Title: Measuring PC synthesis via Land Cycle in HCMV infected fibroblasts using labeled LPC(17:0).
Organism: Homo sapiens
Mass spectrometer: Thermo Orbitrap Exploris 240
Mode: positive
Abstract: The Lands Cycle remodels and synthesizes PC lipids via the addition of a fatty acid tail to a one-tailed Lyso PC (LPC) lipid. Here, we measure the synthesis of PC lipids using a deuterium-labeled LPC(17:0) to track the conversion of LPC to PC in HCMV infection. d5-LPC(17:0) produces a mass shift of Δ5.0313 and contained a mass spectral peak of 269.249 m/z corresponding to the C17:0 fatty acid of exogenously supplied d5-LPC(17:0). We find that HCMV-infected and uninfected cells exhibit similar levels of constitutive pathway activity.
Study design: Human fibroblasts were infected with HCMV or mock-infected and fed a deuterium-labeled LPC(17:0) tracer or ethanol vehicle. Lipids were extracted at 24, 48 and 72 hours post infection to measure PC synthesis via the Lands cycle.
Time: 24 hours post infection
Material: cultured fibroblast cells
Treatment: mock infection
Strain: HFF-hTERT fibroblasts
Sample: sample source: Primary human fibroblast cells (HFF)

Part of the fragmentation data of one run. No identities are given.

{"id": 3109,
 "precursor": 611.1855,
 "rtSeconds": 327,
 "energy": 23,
 "peakList": [[102.0013,5],[182.0039,6],[187.1122,17],[202.0658,9],[203.0707,5],[221.0846,10],[225.0203,5],[239.0951,12],[240.0973,7],[244.2257,6],[256.8068,5],[269.1899,17],[270.1949,7],[281.0522,6],[282.0528,5],[299.0622,15],[300.0641,7],[307.8311,5],[331.1099,6],[355.0705,72],[356.0702,100],[357.0667,8],[374.0811,7],[416.0387,8],[430.8547,5],[464.8109,6],[611.1850,12]]}

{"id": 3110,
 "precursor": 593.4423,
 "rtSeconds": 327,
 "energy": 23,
 "peakList": [[133.0858,100],[177.1123,70],[184.0735,66],[199.1257,21],[221.1381,49],[228.0549,9],[237.0174,9],[237.0370,9],[243.1515,18],[265.1650,11],[296.2579,9],[309.1914,16],[310.8921,11],[378.3296,9],[385.3676,17],[397.2432,9],[577.1337,40],[591.3616,10]]}

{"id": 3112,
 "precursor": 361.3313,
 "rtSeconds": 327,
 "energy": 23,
 "peakList": [[81.0134,76],[81.0703,78],[88.9781,100],[98.9473,76],[102.0965,71],[102.9259,67],[131.8609,77],[194.2494,82]]}

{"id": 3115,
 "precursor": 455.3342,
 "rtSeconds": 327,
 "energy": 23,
 "peakList": [[72.0429,1],[90.9765,1],[256.2509,1],[325.2115,1],[387.1815,1],[455.3342,100]]}

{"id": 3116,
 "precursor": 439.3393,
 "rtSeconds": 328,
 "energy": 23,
 "peakList": [[142.0366,1],[196.7907,1],[230.7520,1],[439.3407,100]]}

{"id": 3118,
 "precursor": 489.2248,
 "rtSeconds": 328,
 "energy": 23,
 "peakList": [[68.9069,3],[294.2419,3],[370.3516,3],[377.1885,3],[400.9865,3],[418.9955,9],[446.2755,4],[489.2253,100]]}

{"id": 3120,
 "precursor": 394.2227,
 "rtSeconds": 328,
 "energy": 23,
 "peakList": [[54.0835,100],[226.1914,79],[288.8205,91]]}

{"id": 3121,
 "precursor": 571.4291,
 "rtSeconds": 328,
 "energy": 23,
 "peakList": [[133.0859,100],[150.1504,14],[151.1064,14],[177.1124,69],[221.1388,52],[223.9868,18],[243.1518,25],[326.9144,15],[372.2330,17],[386.7458,13],[396.1750,13],[414.2397,15],[522.5353,14]]}

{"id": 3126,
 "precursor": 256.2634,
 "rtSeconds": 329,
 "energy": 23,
 "peakList": [[256.2632,100]]}

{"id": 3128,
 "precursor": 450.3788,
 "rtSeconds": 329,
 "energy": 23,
 "peakList": [[64.8984,84],[71.9641,92],[89.0232,84],[117.9919,98],[317.3617,90],[321.0764,100]]}

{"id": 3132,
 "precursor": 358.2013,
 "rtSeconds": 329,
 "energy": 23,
 "peakList": [[154.8558,55],[358.2006,100]]}

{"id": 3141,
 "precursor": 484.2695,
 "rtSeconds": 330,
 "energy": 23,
 "peakList": [[133.0861,15],[399.1798,11],[467.3573,13],[484.2752,100]]}

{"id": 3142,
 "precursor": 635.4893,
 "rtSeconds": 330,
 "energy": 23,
 "peakList": [[133.0863,43],[173.1534,100],[184.0738,100],[411.3812,55],[476.7471,50],[498.5300,50],[550.7953,50],[605.3990,47]]}

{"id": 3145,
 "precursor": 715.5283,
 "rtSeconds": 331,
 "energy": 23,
 "peakList": [[184.0735,100],[202.0656,9],[215.7891,5],[278.3085,5],[666.3550,5],[683.5035,37]]}

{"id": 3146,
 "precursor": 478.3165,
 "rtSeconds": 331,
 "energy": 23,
 "peakList": [[308.7928,85],[412.8172,100],[449.9937,92],[460.9135,86]]}

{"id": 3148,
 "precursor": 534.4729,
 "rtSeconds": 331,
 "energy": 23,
 "peakList": [[79.0771,100],[83.0378,90],[210.0191,94],[305.8646,84],[351.3746,84],[504.9414,88]]}

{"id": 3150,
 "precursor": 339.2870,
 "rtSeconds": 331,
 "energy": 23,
 "peakList": [[322.3181,1],[339.2870,100]]}

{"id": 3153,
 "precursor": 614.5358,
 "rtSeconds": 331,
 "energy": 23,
 "peakList": [[89.0598,93],[184.0733,100],[208.0601,42],[321.2056,51],[339.0441,48],[357.0684,76],[415.2550,60]]}

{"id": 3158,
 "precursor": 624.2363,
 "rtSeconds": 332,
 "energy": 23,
 "peakList": [[75.8890,92],[91.0921,92],[245.8581,87],[404.0012,86],[414.4976,100],[492.9016,91],[546.0449,90]]}

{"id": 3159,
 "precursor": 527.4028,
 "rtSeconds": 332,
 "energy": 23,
 "peakList": [[133.0862,100],[177.1124,35],[213.8929,27],[221.2434,31],[281.0706,27],[290.8085,27],[291.8889,28],[298.7600,31],[299.8226,27],[475.2690,28],[490.6868,30]]}

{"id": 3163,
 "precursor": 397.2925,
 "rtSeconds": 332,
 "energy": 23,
 "peakList": [[56.0658,34],[57.0700,62],[81.0700,62],[116.1064,44],[124.9358,36],[127.1116,100],[155.1431,81],[202.9247,32],[220.2654,30],[289.7685,42],[312.2181,37]]}

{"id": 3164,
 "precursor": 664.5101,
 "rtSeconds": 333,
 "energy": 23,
 "peakList": [[155.9744,4],[173.1539,18],[175.8535,4],[184.0732,100],[192.2269,4],[303.2544,4],[344.7482,5],[347.2822,5],[523.4330,6],[608.3928,6]]}

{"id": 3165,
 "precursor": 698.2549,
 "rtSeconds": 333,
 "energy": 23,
 "peakList": [[133.0853,10],[184.0731,52],[210.0776,10],[221.0842,18],[226.1306,10],[239.0948,14],[295.1036,23],[299.0625,10],[311.2944,100],[369.1226,21],[418.6927,11],[458.1917,11],[639.3636,11]]}

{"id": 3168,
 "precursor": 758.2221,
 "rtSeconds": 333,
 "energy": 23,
 "peakList": [[149.0449,7],[167.0555,10],[182.8685,4],[184.0735,23],[184.0830,5],[221.0848,14],[225.0438,9],[239.0952,16],[241.8943,4],[281.0508,28],[294.0725,5],[295.1025,8],[296.3139,4],[299.0617,100],[326.9632,4],[341.0187,10],[355.0702,40],[359.0279,35],[415.0363,40],[429.0888,71],[503.1064,45],[513.3637,4],[699.4188,7],[758.2245,9]]}

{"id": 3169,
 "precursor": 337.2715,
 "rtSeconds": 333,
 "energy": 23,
 "peakList": [[90.9764,3],[139.9171,3],[337.2717,100]]}

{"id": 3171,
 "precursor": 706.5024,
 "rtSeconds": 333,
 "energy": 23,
 "peakList": [[122.0253,3],[184.0734,100],[185.0780,4],[360.7242,3],[498.4720,2],[706.5017,38]]}

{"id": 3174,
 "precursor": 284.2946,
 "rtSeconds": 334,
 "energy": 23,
 "peakList": [[284.2945,100]]}

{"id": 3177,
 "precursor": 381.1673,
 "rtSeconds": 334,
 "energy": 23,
 "peakList": [[54.0480,2],[62.0929,2],[66.8815,2],[107.9795,2],[116.0227,2],[381.1673,100]]}

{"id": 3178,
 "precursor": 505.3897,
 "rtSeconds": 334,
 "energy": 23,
 "peakList": [[171.1077,49],[177.1127,58],[301.0587,100],[417.0327,93]]}

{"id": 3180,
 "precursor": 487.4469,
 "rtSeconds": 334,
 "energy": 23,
 "peakList": [[57.0019,100],[217.0233,90],[219.2717,81],[474.9613,87]]}

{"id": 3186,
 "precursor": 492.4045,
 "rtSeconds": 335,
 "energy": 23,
 "peakList": [[71.9055,81],[99.0429,77],[130.1497,87],[221.9173,77],[244.3036,79],[304.6666,92],[375.1416,88],[465.1484,93],[492.3987,100]]}

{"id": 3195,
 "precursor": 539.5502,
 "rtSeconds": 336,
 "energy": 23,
 "peakList": [[154.8857,61],[202.0655,100],[270.9409,76],[488.3142,67]]}

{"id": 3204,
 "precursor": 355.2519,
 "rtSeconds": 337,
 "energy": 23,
 "peakList": [[73.0468,36],[91.0572,59],[166.0345,12],[170.1579,11],[179.1631,12],[185.9064,13],[215.0214,13],[261.1513,12],[285.0093,100],[295.1936,58],[313.2048,94]]}

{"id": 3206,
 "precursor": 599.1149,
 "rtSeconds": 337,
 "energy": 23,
 "peakList": [[122.8860,13],[149.8342,16],[216.7895,15],[264.8598,13],[279.2336,18],[296.2592,15],[332.0909,15],[381.6762,14],[387.4464,14],[503.7520,15],[599.1148,100]]}

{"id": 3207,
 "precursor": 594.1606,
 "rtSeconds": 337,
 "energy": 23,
 "peakList": [[65.0161,44],[80.0476,40],[86.9983,35],[100.0885,39],[184.0732,100],[249.0414,44],[457.5175,37],[472.5484,40],[486.9960,48],[578.1383,75]]}

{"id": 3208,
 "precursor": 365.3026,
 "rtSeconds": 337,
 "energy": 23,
 "peakList": [[86.0601,1],[365.3026,100]]}

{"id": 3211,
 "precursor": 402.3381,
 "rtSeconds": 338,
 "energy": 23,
 "peakList": [[92.8963,52],[215.0945,55],[267.2685,100]]}

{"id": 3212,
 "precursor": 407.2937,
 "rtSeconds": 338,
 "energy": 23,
 "peakList": [[407.2939,100]]}

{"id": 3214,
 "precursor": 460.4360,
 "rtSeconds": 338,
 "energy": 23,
 "peakList": [[198.2308,76],[335.7947,61],[397.2633,100],[452.2544,72]]}

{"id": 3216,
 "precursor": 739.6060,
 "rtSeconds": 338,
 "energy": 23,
 "peakList": [[184.0733,100],[202.0887,29],[299.6891,17],[317.8103,17],[348.7088,18],[351.1332,18],[399.2972,25],[457.1628,18],[511.5167,16],[554.3516,18],[646.1840,17],[665.5585,69],[679.5808,16]]}
